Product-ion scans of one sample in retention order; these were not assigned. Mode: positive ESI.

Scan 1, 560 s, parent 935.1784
191.1113; 143
221.0857; 137
226.0454; 160
227.0402; 110
265.2429; 145
281.2919; 138
294.8880; 113
300.0601; 123
305.9671; 155
341.3108; 140
352.9259; 106
356.0683; 108
359.0210; 118
371.1691; 110
389.2155; 111
397.2581; 157
419.0318; 133
551.4812; 111
581.4852; 113
584.2631; 111
585.9458; 118
590.8694; 121
604.5200; 116
609.0063; 111
647.0983; 123
651.5743; 115
695.5536; 113
732.7610; 160
766.5655; 121
767.5379; 116
769.8691; 187
826.4399; 113
882.9276; 110
931.2086; 106
933.1808; 1000
935.1839; 784

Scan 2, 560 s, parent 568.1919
223.0648; 454
224.0664; 76
225.0487; 317
226.0411; 115
227.0230; 81
237.0805; 1000
238.0847; 205
239.0781; 103
267.0032; 125
268.0013; 55
268.9738; 56
281.0515; 364
282.0582; 66
282.2797; 146
283.0265; 80
285.0093; 333
286.0102; 129
287.0070; 47
299.0614; 987
300.0629; 276
301.0588; 209
304.0257; 53
310.3130; 107
311.3123; 62
327.3560; 46
341.0179; 96
344.9744; 138
345.9737; 101
355.0722; 824
356.0725; 127
357.0685; 72
359.0288; 178
373.0816; 51
415.0384; 108
416.0327; 50
417.0428; 52

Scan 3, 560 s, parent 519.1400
176.9935; 114
184.0691; 98
191.0332; 72
210.0892; 53
223.0681; 67
225.0500; 113
226.0473; 76
231.0566; 62
239.0942; 119
266.9990; 161
281.0498; 371
283.0350; 131
284.0272; 61
299.0620; 1000
300.0688; 138
301.0583; 377
317.0749; 106
322.3111; 62
326.9691; 302
341.0184; 84
342.0147; 77
343.0016; 53
344.9738; 302
345.9861; 67
346.9743; 156
348.1261; 60
355.0763; 56
359.0341; 52
361.0151; 63
362.9966; 68
373.0678; 93
401.2983; 63
414.0298; 74
415.0125; 73
516.5114; 66
517.5161; 134

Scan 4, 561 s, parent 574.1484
205.1899; 184
211.9613; 197
229.0297; 199
237.0832; 616
237.2190; 230
238.0830; 286
239.0748; 299
241.0777; 202
262.1616; 174
267.0196; 327
270.9837; 238
282.0448; 169
284.0525; 394
286.0020; 151
287.0063; 478
288.0113; 156
288.1437; 233
301.0602; 578
302.0534; 292
303.0537; 315
314.0880; 187
338.0225; 174
343.0314; 164
344.9822; 225
356.0600; 212
357.0762; 189
357.0998; 228
358.0641; 238
363.0383; 212
383.3165; 151
413.8084; 294
496.8273; 217
502.5344; 199
537.3724; 174
572.4294; 233
574.1489; 1000

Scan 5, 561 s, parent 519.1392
198.8694; 126
221.0872; 159
223.0373; 78
223.0604; 165
240.0977; 87
250.9659; 82
251.0472; 61
281.0522; 360
283.0303; 232
284.0267; 124
285.0067; 82
287.0004; 62
294.9064; 83
299.0634; 1000
300.0636; 401
301.0800; 32
303.1620; 50
303.3199; 62
304.9393; 83
319.2010; 61
324.9838; 68
326.9610; 177
331.8989; 69
341.0201; 34
344.9759; 327
345.9680; 80
348.9564; 78
372.8179; 98
379.0851; 111
385.2187; 81
438.4615; 58
488.8663; 117
516.3597; 60
516.5065; 90
517.5092; 103

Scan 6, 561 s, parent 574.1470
225.0640; 332
227.0470; 157
229.0234; 238
229.1965; 146
237.0821; 212
239.0740; 313
249.1165; 193
265.2487; 269
269.0032; 201
272.9700; 94
280.2643; 212
283.0536; 159
287.0103; 198
288.0050; 428
296.3282; 151
299.0615; 136
300.0602; 264
301.0655; 91
302.0608; 303
306.0127; 180
318.0672; 136
347.9738; 144
355.0592; 180
357.0617; 149
358.0679; 204
363.0352; 131
424.3564; 225
442.9811; 201
454.9444; 128
458.3698; 162
482.9430; 219
557.3734; 144
565.9427; 204
571.3503; 191
572.5245; 128
574.1437; 1000

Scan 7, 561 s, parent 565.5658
178.0339; 86
210.1819; 105
221.0908; 86
223.0599; 371
225.0434; 240
237.0800; 714
238.0817; 169
266.9899; 115
268.0007; 210
268.9739; 188
281.0478; 264
281.2939; 186
282.2812; 427
283.0237; 91
283.2851; 356
285.0102; 206
286.0165; 90
299.0601; 833
299.1627; 82
299.2988; 105
300.0586; 121
303.0238; 169
307.1220; 83
310.3087; 1000
311.3157; 313
327.3406; 170
338.3333; 82
340.0309; 87
341.0182; 82
344.9707; 210
354.6867; 82
355.0697; 571
356.0735; 443
359.0339; 173
415.0312; 247
546.4541; 80

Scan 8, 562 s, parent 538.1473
207.0296; 226
223.0642; 376
225.0407; 925
226.0509; 384
226.1035; 98
227.0170; 191
228.0460; 138
239.0933; 116
259.1392; 106
281.0494; 511
281.2955; 138
282.0488; 222
282.2770; 289
283.0539; 81
299.0634; 1000
300.0633; 501
301.0554; 202
309.2713; 131
323.2047; 156
327.9771; 89
344.9767; 312
346.9737; 121
359.0443; 93
361.0349; 138
371.1740; 84
381.2866; 119
400.9878; 156
415.0403; 194
418.9927; 102
420.9850; 81
421.9967; 96
493.4314; 87
495.8176; 83
503.3215; 81
535.3300; 80
536.3427; 116

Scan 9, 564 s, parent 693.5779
223.1478; 40
239.2362; 44
249.0211; 41
263.2390; 135
305.1720; 41
311.2656; 42
331.3076; 84
332.2945; 50
359.3088; 138
360.3099; 84
370.9594; 48
377.3177; 1000
378.2472; 46
378.3046; 284
379.3036; 119
380.3007; 103
380.3583; 44
383.3232; 56
385.2993; 42
392.2855; 41
395.2372; 41
395.3270; 788
396.3295; 255
397.3369; 61
413.3344; 52
414.3257; 41
549.4861; 265
550.4938; 119
551.5045; 136
552.5070; 42
575.5012; 64
576.4670; 49
576.5084; 66
631.4329; 48
690.5385; 102
691.5571; 106

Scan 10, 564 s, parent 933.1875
223.0629; 74
280.2648; 90
299.0577; 156
301.0429; 83
309.2746; 75
341.0124; 66
355.0704; 83
356.0661; 99
357.0686; 120
358.0691; 66
359.0776; 116
360.0273; 97
361.0309; 92
373.0972; 98
395.3401; 71
402.9874; 92
421.0071; 68
460.9489; 79
475.0182; 111
490.0576; 121
492.0439; 102
492.0822; 126
507.0919; 98
530.2406; 85
549.4956; 83
550.4907; 107
551.0231; 90
563.0688; 157
593.1855; 93
603.5335; 100
612.3571; 78
679.5939; 87
737.5461; 87
766.5396; 70
799.0278; 89
933.1870; 1000

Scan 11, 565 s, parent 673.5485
189.0894; 152
205.0192; 173
208.1068; 135
227.1254; 109
230.1972; 139
240.1004; 160
240.8865; 105
277.2142; 128
282.2746; 162
293.0347; 177
301.0687; 171
304.1426; 126
338.8716; 156
351.2896; 156
352.3096; 274
353.3238; 173
358.2047; 120
371.2557; 107
378.2882; 208
395.3205; 187
411.1672; 97
413.3382; 242
425.1717; 147
457.0267; 97
559.4669; 206
560.4734; 126
575.5022; 211
577.5123; 141
583.5129; 141
599.4878; 133
614.4518; 107
653.4716; 109
655.5566; 183
657.5317; 118
671.5164; 114
673.5483; 1000

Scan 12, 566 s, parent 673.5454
191.1810; 96
238.1796; 115
239.0966; 134
266.0214; 95
328.9800; 156
342.0397; 109
352.2918; 87
359.3039; 263
359.3359; 149
361.3214; 89
369.1850; 104
369.3070; 145
373.0604; 89
377.3302; 213
391.2978; 205
394.3336; 104
395.3219; 216
404.9733; 159
419.2903; 124
429.7166; 146
456.3652; 101
467.3643; 84
483.2639; 138
483.3786; 103
552.4839; 89
559.4830; 232
560.4678; 212
573.9197; 93
576.5121; 166
577.3282; 92
578.5306; 84
605.0704; 128
614.9775; 118
670.6663; 165
671.9451; 137
673.5480; 1000

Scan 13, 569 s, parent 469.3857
186.7941; 61
225.0574; 142
247.0883; 115
278.9410; 88
283.0842; 107
289.1127; 129
342.7070; 93
353.0861; 150
366.1367; 110
384.9590; 115
420.7018; 147
451.3567; 77
469.3840; 1000

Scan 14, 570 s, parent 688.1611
198.0940; 140
223.0615; 490
225.2182; 191
237.2252; 134
239.0923; 211
267.0053; 157
281.0523; 233
284.8171; 200
284.9944; 157
299.0648; 341
299.0913; 148
300.0584; 174
308.2205; 138
326.9613; 134
327.9664; 218
328.9822; 134
344.9810; 249
355.0679; 584
359.0306; 321
371.0943; 142
391.2925; 194
400.9815; 449
415.0361; 1000
416.0297; 184
418.9981; 463
475.0136; 306
477.0059; 191
480.9501; 147
483.3689; 145
489.0390; 163
549.4857; 611
550.4991; 323
573.4866; 142
575.5009; 180
671.5376; 136
686.4259; 144

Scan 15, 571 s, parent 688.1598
223.0605; 274
225.0406; 396
253.1228; 160
281.0450; 217
283.2933; 148
285.0102; 217
286.0200; 146
289.9295; 160
299.0624; 535
311.2628; 205
313.2684; 145
326.9665; 248
344.9684; 176
355.0661; 194
357.0656; 143
358.0655; 141
359.0447; 238
392.3105; 155
400.9742; 225
401.0017; 162
402.9856; 188
415.0352; 551
418.9950; 1000
420.9957; 315
421.9906; 162
434.0503; 139
458.2406; 150
460.9641; 229
489.0667; 186
490.0661; 169
547.4440; 145
549.4865; 515
550.4984; 465
551.5052; 222
572.1625; 200
631.4274; 153

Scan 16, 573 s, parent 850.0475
207.0271; 38
223.0593; 65
268.9840; 36
275.0157; 38
285.0110; 64
297.0851; 76
299.0605; 141
301.0640; 32
304.0225; 32
336.1602; 36
355.0714; 471
356.0731; 112
357.0563; 30
359.0244; 109
374.0900; 51
429.0854; 73
430.0901; 40
473.1898; 35
479.3207; 31
485.2086; 42
489.3330; 31
511.4249; 47
577.5220; 34
591.5347; 38
618.4676; 35
651.5751; 32
681.5798; 75
687.6227; 33
703.5508; 55
703.5834; 53
704.4103; 36
704.5515; 43
805.3556; 37
808.0002; 1000
809.0016; 161

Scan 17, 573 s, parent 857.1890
208.0319; 50
216.1813; 76
223.0604; 105
224.0619; 86
225.0449; 125
282.0568; 54
283.0140; 56
285.0082; 51
293.2507; 84
299.0627; 97
300.0649; 137
301.0525; 82
301.0702; 82
311.9741; 63
355.0706; 263
356.0705; 108
357.0716; 191
358.0713; 92
359.0617; 86
361.0286; 70
371.1001; 60
373.0774; 80
374.1048; 67
419.9948; 50
431.0779; 89
517.4342; 70
599.4942; 55
631.4676; 54
694.6078; 65
733.5160; 53
734.0920; 53
734.3533; 60
820.4072; 63
854.7148; 56
855.1855; 73
857.1915; 1000

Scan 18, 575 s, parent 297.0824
190.9971; 76
205.0151; 40
207.0383; 59
209.0336; 71
210.9992; 69
223.0270; 63
225.0456; 205
227.0470; 117
228.2508; 67
228.9993; 41
233.0004; 59
247.0224; 68
248.9920; 214
249.9961; 62
250.9885; 73
265.0207; 450
266.0098; 164
266.9971; 659
267.9736; 37
268.0224; 51
268.9763; 67
269.0018; 72
276.9931; 68
281.0527; 350
281.7144; 47
282.0513; 163
282.8085; 35
283.0276; 1000
284.0276; 187
285.0213; 327
286.0059; 62

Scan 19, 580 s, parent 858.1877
223.0630; 80
224.0668; 38
225.0439; 50
225.0612; 36
226.0461; 72
227.0330; 25
228.0213; 25
260.9260; 22
281.0497; 65
283.0453; 50
284.0520; 31
299.0648; 154
300.0627; 30
301.0639; 82
302.0589; 29
333.0313; 22
341.0230; 40
355.0705; 92
356.0734; 118
357.0696; 206
358.0708; 72
359.0258; 22
359.0646; 29
360.0293; 46
361.0265; 68
363.0172; 26
371.1025; 28
373.0962; 28
374.0935; 35
429.0884; 25
430.0906; 57
431.0817; 28
432.0879; 30
599.5005; 28
601.5204; 23
858.1849; 1000

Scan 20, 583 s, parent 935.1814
226.0700; 194
233.1886; 128
234.1747; 166
263.2459; 142
271.2404; 161
290.1895; 147
299.0608; 168
302.1647; 135
303.2432; 185
339.2949; 156
355.0687; 128
361.0256; 247
362.0453; 142
421.9875; 149
448.2831; 135
459.3769; 142
475.3794; 135
499.2528; 135
526.4631; 133
590.4798; 173
596.9373; 137
601.5147; 321
604.5321; 226
605.5377; 173
608.5589; 123
617.5067; 124
723.4984; 149
766.5264; 423
767.5438; 199
791.4908; 166
854.5762; 142
883.7676; 214
930.7811; 123
931.2115; 123
933.1893; 815
935.1819; 1000

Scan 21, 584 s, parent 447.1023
186.1267; 115
223.0685; 148
225.0456; 1000
227.0350; 404
247.0280; 96
255.1037; 110
281.1033; 77
299.0529; 120
324.9869; 100
333.3273; 53
341.0189; 241
342.0229; 62
356.0607; 48
359.0270; 107
359.0562; 59
360.0309; 190
361.0472; 72
362.0194; 73
365.2081; 36
393.2730; 82
404.1988; 73
445.2370; 55
445.3006; 72
445.3584; 60

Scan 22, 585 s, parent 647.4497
208.9543; 108
223.0664; 125
226.9799; 99
251.1626; 145
305.2941; 104
329.2600; 93
333.2943; 129
351.2988; 210
352.2800; 223
365.2647; 65
365.3654; 113
367.3026; 70
369.3147; 193
387.3221; 73
391.2260; 120
393.1611; 159
396.3146; 108
397.3383; 160
441.2886; 73
454.3490; 107
455.3728; 66
468.3793; 125
475.3400; 164
476.3374; 150
489.3532; 225
490.3786; 106
504.2596; 81
507.3239; 74
519.2922; 106
550.4825; 94
556.4811; 129
585.5250; 151
588.5414; 69
613.5411; 95
627.5221; 70
647.4453; 1000

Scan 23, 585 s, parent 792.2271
197.1585; 103
237.0781; 158
239.0878; 195
240.0657; 132
261.2672; 116
266.9962; 80
281.0488; 105
284.8015; 81
284.9626; 80
285.0221; 174
299.0623; 211
300.0493; 126
341.0182; 78
355.0726; 1000
356.0693; 355
357.0686; 98
359.0306; 179
361.0234; 84
373.0861; 144
375.0852; 114
415.0511; 117
429.0906; 212
430.0805; 165
431.0924; 307
432.0936; 132
447.1019; 114
449.2959; 79
493.3844; 95
508.4153; 105
524.1761; 80
571.4826; 83
603.5301; 188
604.5373; 130
663.6723; 106
725.5427; 84
788.5177; 88

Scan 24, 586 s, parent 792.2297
200.1114; 83
209.0086; 166
225.0239; 107
225.0436; 106
225.0675; 131
237.0793; 381
266.9951; 227
281.0516; 126
297.0771; 87
299.0594; 98
301.0624; 98
304.0197; 89
309.2846; 86
311.0887; 85
313.0701; 91
337.2828; 86
341.0220; 200
343.0049; 124
349.0965; 111
355.0704; 1000
356.0694; 404
357.0363; 97
357.0684; 128
359.0291; 317
361.0289; 97
371.1030; 161
373.0837; 180
396.3150; 118
429.0860; 243
431.0889; 86
434.0973; 115
475.1620; 83
493.3908; 115
591.4873; 87
626.5754; 91
696.3116; 105

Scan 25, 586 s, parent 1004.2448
208.0258; 141
223.0650; 199
268.9904; 177
281.0504; 275
282.0531; 326
297.0788; 138
299.0550; 240
300.0635; 168
309.2786; 156
355.0685; 1000
356.0715; 467
357.0685; 398
358.0660; 228
359.0326; 349
371.1035; 222
400.9860; 199
402.9759; 137
415.0341; 828
416.0322; 273
417.0385; 250
418.9950; 346
429.0918; 403
430.0897; 177
431.0866; 274
475.0080; 168
476.9942; 369
489.0566; 637
490.0584; 496
491.0580; 160
505.0882; 149
534.9769; 143
563.0819; 333
577.5437; 183
578.5261; 160
598.4878; 140
637.1055; 230

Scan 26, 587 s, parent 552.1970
207.0347; 168
221.0887; 93
223.0630; 483
224.0633; 137
225.0428; 654
226.0433; 54
227.0278; 129
228.0244; 53
239.0949; 285
240.0957; 123
267.0009; 357
268.0162; 46
268.9777; 49
270.9589; 37
281.0528; 214
282.0563; 90
283.0536; 67
285.0100; 450
286.0120; 209
286.9947; 44
299.0610; 821
300.0691; 135
301.0553; 126
303.0221; 67
304.0260; 43
341.0171; 108
342.0114; 58
355.0704; 1000
356.0717; 204
357.0687; 219
359.0324; 305
360.0278; 130
371.1063; 53
429.0848; 61
482.4793; 44
483.4571; 38

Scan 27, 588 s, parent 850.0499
223.0682; 43
224.0981; 55
226.2149; 40
240.1600; 51
241.1458; 38
282.0510; 46
283.1701; 47
303.0153; 38
309.9408; 50
317.0736; 38
351.2959; 53
353.0895; 50
355.0669; 77
357.0713; 59
359.0291; 102
401.3648; 45
415.0421; 39
416.0386; 36
418.9874; 50
419.9867; 38
429.1062; 39
457.2167; 34
497.3187; 129
498.3500; 38
515.3386; 38
525.3719; 48
603.5574; 36
675.9752; 46
679.5771; 55
681.5851; 35
703.5597; 159
807.9964; 1000
809.0040; 136
810.0039; 68
813.6063; 49
846.6177; 40

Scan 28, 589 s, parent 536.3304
177.0085; 68
196.9760; 76
207.0318; 53
208.0342; 53
209.0072; 72
217.1549; 57
225.0401; 125
233.1864; 68
237.1490; 64
253.0446; 691
254.0495; 207
271.0538; 191
281.2956; 96
282.2174; 55
282.2804; 124
283.2829; 125
299.0661; 134
299.3192; 76
309.1053; 1000
310.1033; 78
310.1278; 188
316.7464; 57
355.0703; 89
360.0296; 56
365.1689; 457
366.1685; 314
367.1692; 88
373.0833; 60
379.0026; 50
383.1682; 54
384.1780; 69
454.2444; 64
489.3193; 90
516.3271; 78
518.3715; 96
533.4096; 52

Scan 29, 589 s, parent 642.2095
221.0860; 52
223.0628; 275
225.0441; 190
227.0185; 54
237.0799; 884
238.0789; 85
239.0738; 59
267.0004; 134
267.9977; 51
268.9782; 59
269.9776; 47
281.0506; 129
282.0529; 48
285.0100; 470
286.0107; 116
287.0091; 61
297.0837; 58
299.0616; 615
300.0609; 163
301.0567; 74
303.0172; 57
311.1028; 46
341.0203; 139
342.0157; 70
344.9789; 41
355.0699; 1000
356.0712; 389
357.0671; 255
358.0702; 85
359.0273; 375
360.0276; 127
361.0275; 112
371.0991; 51
373.0831; 65
418.9908; 44
429.0912; 85

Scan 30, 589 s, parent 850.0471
223.0642; 32
299.0583; 36
359.0293; 33
371.1071; 53
430.1027; 34
497.3171; 32
505.3817; 30
536.1388; 40
589.5213; 34
664.0462; 33
675.9874; 36
681.5765; 100
703.5688; 109
704.5588; 47
789.5218; 51
807.7570; 30
808.0013; 1000
809.0007; 115
810.0305; 37
846.6902; 49
847.6207; 62
847.8610; 33

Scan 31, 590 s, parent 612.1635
207.0335; 33
208.0330; 37
223.0645; 456
224.0620; 71
225.0432; 481
226.0631; 38
227.0348; 101
239.0971; 91
240.1041; 37
266.9985; 108
268.0000; 53
268.9811; 58
281.0529; 257
282.0531; 78
283.0380; 71
284.0274; 48
285.0100; 361
286.0129; 114
287.0106; 58
297.0832; 62
299.0611; 826
300.0616; 229
301.0599; 101
303.0234; 89
304.0273; 35
355.0696; 1000
356.0721; 285
357.0657; 132
358.0748; 36
359.0259; 36
371.0991; 35
373.0826; 72
374.0822; 42
400.9933; 32
401.9851; 72
418.9984; 82

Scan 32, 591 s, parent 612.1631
207.0293; 73
209.0112; 53
221.0915; 39
223.0644; 457
224.0612; 39
225.0429; 458
226.0405; 133
227.0395; 69
239.0940; 72
240.0957; 37
267.0015; 120
268.0034; 72
268.9815; 63
270.9794; 33
281.0498; 388
285.0092; 285
286.0086; 55
299.0630; 1000
300.0619; 347
301.0605; 115
303.0219; 60
342.0139; 43
355.0706; 805
356.0673; 258
357.0675; 178
358.0692; 45
371.0906; 35
373.0800; 79
374.0926; 41
400.9836; 38
415.0336; 62

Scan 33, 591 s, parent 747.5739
195.0041; 47
195.0578; 44
209.1462; 61
212.0562; 51
242.0654; 92
271.1082; 58
281.0526; 47
284.2371; 50
294.8357; 39
295.2875; 42
300.2979; 41
313.2738; 51
337.2798; 49
343.2487; 46
360.2130; 45
427.2711; 47
470.2720; 42
521.3683; 48
547.7883; 50
564.5103; 66
586.8801; 39
603.5311; 505
604.5366; 424
605.5435; 40
606.5377; 55
618.1974; 39
633.4357; 42
634.4612; 49
635.4539; 107
636.4543; 58
690.5112; 39
743.7050; 67
745.5505; 378
745.6293; 46
745.7550; 54
747.5721; 1000

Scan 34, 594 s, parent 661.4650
181.0594; 69
204.2352; 81
227.0606; 85
241.1043; 106
242.2859; 120
277.0406; 91
292.2950; 131
323.1857; 125
328.3006; 96
329.1014; 120
335.9504; 117
351.1806; 109
391.2943; 81
395.1716; 80
399.1891; 105
405.2262; 80
406.2323; 166
452.9888; 83
467.3763; 195
469.3817; 67
476.1636; 87
489.3572; 296
490.3572; 132
491.4413; 92
495.2858; 202
549.4894; 140
551.3301; 74
561.4458; 124
564.4933; 65
607.4025; 99
607.5555; 77
614.4586; 78
643.6287; 73
658.1614; 69
658.5509; 106
661.4637; 1000

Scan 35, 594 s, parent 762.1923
190.1232; 133
223.0629; 435
225.0339; 152
225.0556; 148
268.0003; 163
281.0483; 344
285.0079; 476
286.0077; 221
299.0623; 519
338.6736; 154
341.0144; 218
342.0468; 133
355.0719; 1000
356.0673; 290
357.0647; 168
359.0287; 472
360.0365; 150
361.0226; 194
373.0878; 233
400.9823; 336
402.9883; 156
415.0363; 446
416.0410; 221
418.9984; 411
420.9906; 168
429.0895; 600
430.0777; 222
431.0905; 185
475.0085; 282
476.9879; 226
489.0533; 435
575.5098; 172
647.6641; 136
759.1791; 164
759.7344; 174
760.5594; 185

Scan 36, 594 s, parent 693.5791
235.2077; 73
245.2285; 109
263.2414; 97
268.0240; 96
327.0837; 107
327.2292; 71
333.3510; 71
355.0646; 78
359.3054; 354
377.3151; 1000
378.3159; 323
395.3300; 561
396.3279; 84
397.3262; 75
397.3535; 94
413.3309; 94
432.4257; 78
437.3271; 84
454.2574; 81
549.4879; 114
550.5234; 73
551.3237; 94
551.4953; 146
555.2379; 90
557.0574; 73
565.4070; 113
566.3559; 79
575.5024; 196
576.5157; 75
577.5056; 77
597.4794; 200
598.4894; 78
608.4525; 73
677.4675; 210
691.4578; 169
691.6872; 77

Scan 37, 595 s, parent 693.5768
190.9006; 129
193.0667; 147
264.2437; 114
329.1996; 116
338.2757; 147
359.3050; 194
360.3038; 131
365.3179; 130
377.0240; 124
377.3179; 951
378.3056; 397
379.3240; 191
380.3152; 118
395.3246; 1000
396.3336; 399
505.2831; 153
506.2947; 212
509.3412; 114
549.4947; 217
550.4804; 155
551.3263; 217
551.5151; 126
564.3256; 130
575.5052; 402
577.5123; 117
597.4889; 127
598.4701; 120
631.4538; 147
677.4684; 489
678.4604; 215
690.4509; 143
690.5510; 165
691.4675; 234
691.5321; 246
691.6768; 129
693.5744; 379

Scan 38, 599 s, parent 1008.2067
259.2545; 144
262.1743; 156
297.0838; 157
301.0638; 228
341.0158; 183
345.9788; 127
355.0771; 219
356.0685; 118
357.0692; 180
358.0676; 142
360.0396; 210
371.1018; 135
387.2583; 123
406.2043; 118
418.0287; 162
419.0020; 139
430.0927; 198
431.1078; 139
435.0588; 217
474.9861; 120
490.0532; 219
493.0538; 183
564.5079; 123
577.5015; 160
595.0601; 126
636.1619; 148
694.6101; 127
781.1888; 1000
782.1803; 614
783.0334; 120
783.1925; 367
784.1755; 431
785.1967; 220
865.1417; 145
882.9735; 118
971.3007; 163

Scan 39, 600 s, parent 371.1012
206.9825; 34
225.0459; 40
250.9656; 78
251.9595; 44
265.0309; 60
266.9991; 798
267.0576; 34
267.9974; 105
268.0615; 42
268.9796; 502
269.9739; 90
270.9766; 100
271.8809; 30
281.0495; 124
282.0525; 36
282.9932; 41
283.0279; 135
284.0441; 68
285.0104; 1000
286.0125; 320
287.0122; 124
287.2961; 32
287.9966; 69
299.0598; 530
300.0615; 255
303.0181; 265
304.0220; 75
310.0023; 36
315.1328; 39
351.2600; 38
355.0614; 32

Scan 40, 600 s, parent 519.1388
225.0429; 143
239.0965; 39
265.0178; 47
281.0502; 272
282.0505; 44
283.0393; 91
299.0602; 1000
300.0641; 227
301.0580; 106
302.0588; 31
324.9857; 36
326.9673; 113
327.9753; 72
341.0263; 40
343.0125; 38
344.9777; 220
345.9750; 49
346.9729; 72
359.0278; 38
360.0367; 35
415.0412; 36
417.0345; 47

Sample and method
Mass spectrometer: maXis
Run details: run type: blank; method: C18 reversed phase, ESI, maXis Q-TOF
Project: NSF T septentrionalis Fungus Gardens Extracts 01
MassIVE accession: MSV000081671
